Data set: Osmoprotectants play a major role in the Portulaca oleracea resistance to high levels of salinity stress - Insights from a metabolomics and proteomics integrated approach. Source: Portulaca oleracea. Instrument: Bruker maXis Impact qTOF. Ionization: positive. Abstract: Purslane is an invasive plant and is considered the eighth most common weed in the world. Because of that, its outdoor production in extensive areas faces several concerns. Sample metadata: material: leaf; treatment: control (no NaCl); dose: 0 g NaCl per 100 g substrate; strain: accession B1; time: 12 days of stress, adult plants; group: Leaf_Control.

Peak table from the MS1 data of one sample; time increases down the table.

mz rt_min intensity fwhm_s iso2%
395.369 17.85 9.5e2 21 -
816.754 17.85 9.5e2 4 -
836.277 17.85 8.5e2 9 -
810.083 17.85 8.5e2 14 -
831.723 17.86 1.6e3 12 -
691.625 17.86 1.0e3 20 -
901.807 17.86 9.6e2 7 -
797.582 17.86 8.7e2 17 -
855.625 17.86 8.0e2 22 -
811.796 17.87 1.4e3 11 -
712.554 17.87 1.4e3 18 -
311.296 17.87 8.6e2 4 -
954.687 17.88 1.3e3 33 -
378.902 17.88 8.3e2 14 -
862.787 17.88 7.9e2 3 -
690.621 17.89 1.9e3 15 -
777.901 17.89 9.8e2 8 -
673.596 17.89 9.3e2 8 -
846.707 17.89 8.4e2 6 -
758.554 17.90 9.6e2 17 -
700.846 17.90 1.2e3 29 -
722.519 17.90 8.8e2 12 -
913.997 17.90 8.1e2 8 -
816.930 17.91 1.1e3 27 -
545.511 17.91 8.3e2 13 -
713.556 17.91 8.1e2 6 -
310.203 17.92 1.0e3 49 -
900.741 17.92 8.0e2 14 -
835.943 17.93 1.0e3 4 -
587.360 17.94 1.0e3 80 -
531.855 17.94 9.5e2 3 -
522.599 17.94 9.2e2 54 -
810.755 17.95 1.0e3 3 -
482.407 17.95 9.9e2 24 -
693.655 17.96 1.5e3 11 -
367.115 17.96 1.2e3 57 -
883.767 17.96 1.1e3 20 -
441.300 17.97 1.1e3 30 -
1100.293 17.97 1.0e3 8 -
1071.775 17.98 8.0e2 2 -
1042.251 17.99 9.6e2 20 -
839.791 18.00 1.2e3 32 -
310.203 18.00 1.2e3 34 -
952.359 18.00 8.6e2 4 -
973.766 18.00 1.3e3 11 -
701.180 18.00 8.4e2 3 -
719.858 18.00 7.9e2 7 -
834.719 18.01 1.3e3 13 -
874.970 18.01 9.4e2 11 -
432.459 18.01 8.4e2 4 -
550.631 18.01 8.4e2 37 -
388.256 18.01 8.4e2 16 -
958.795 18.01 7.8e2 3 -
838.788 18.02 1.5e3 26 -
975.772 18.02 8.2e2 8 -
368.427 18.02 7.8e2 16 -
896.645 18.04 1.0e3 45 -
865.808 18.04 8.2e2 10 -
505.855 18.04 7.8e2 5 -
925.755 18.05 1.9e3 11 -
359.372 18.05 1.3e3 8 -
974.768 18.05 1.2e3 10 -
758.887 18.05 9.7e2 25 -
315.255 18.05 8.5e2 4 -
473.232 18.05 8.0e2 3 -
300.895 18.05 7.9e2 6 -
658.598 18.05 7.8e2 5 -
297.243 18.06 1.1e3 67 -
438.380 18.06 8.3e2 5 -
378.903 18.06 8.0e2 3 -
336.930 18.06 7.8e2 7 -
810.084 18.07 8.6e2 13 -
299.259 18.08 1.2e3 3 -
509.851 18.08 9.4e2 25 -
657.596 18.09 1.3e3 10 -
810.758 18.09 1.1e3 12 -
1042.251 18.10 9.6e2 20 -
954.842 18.10 9.2e2 12 -
353.266 18.10 8.9e2 3 -
700.512 18.10 7.8e2 7 -
925.666 18.11 8.6e2 41 -
872.769 18.11 8.2e2 6 -
379.014 18.12 1.5e3 5 -
513.843 18.12 1.4e3 15 -
336.968 18.12 1.3e3 2 -
453.786 18.12 1.3e3 8 -
467.803 18.12 1.2e3 2 -
828.783 18.12 1.2e3 10 -
330.846 18.12 1.1e3 5 -
550.629 18.12 8.8e2 3 -
1012.727 18.12 8.8e2 9 -
485.814 18.13 1.6e3 3 -
521.773 18.13 1.2e3 5 -
487.813 18.13 1.2e3 4 -
428.799 18.13 1.2e3 4 -
468.390 18.13 8.7e2 2 -
777.898 18.14 9.9e2 16 -
941.840 18.14 9.8e2 6 -
797.249 18.14 8.2e2 2 -
792.754 18.15 9.4e2 13 -
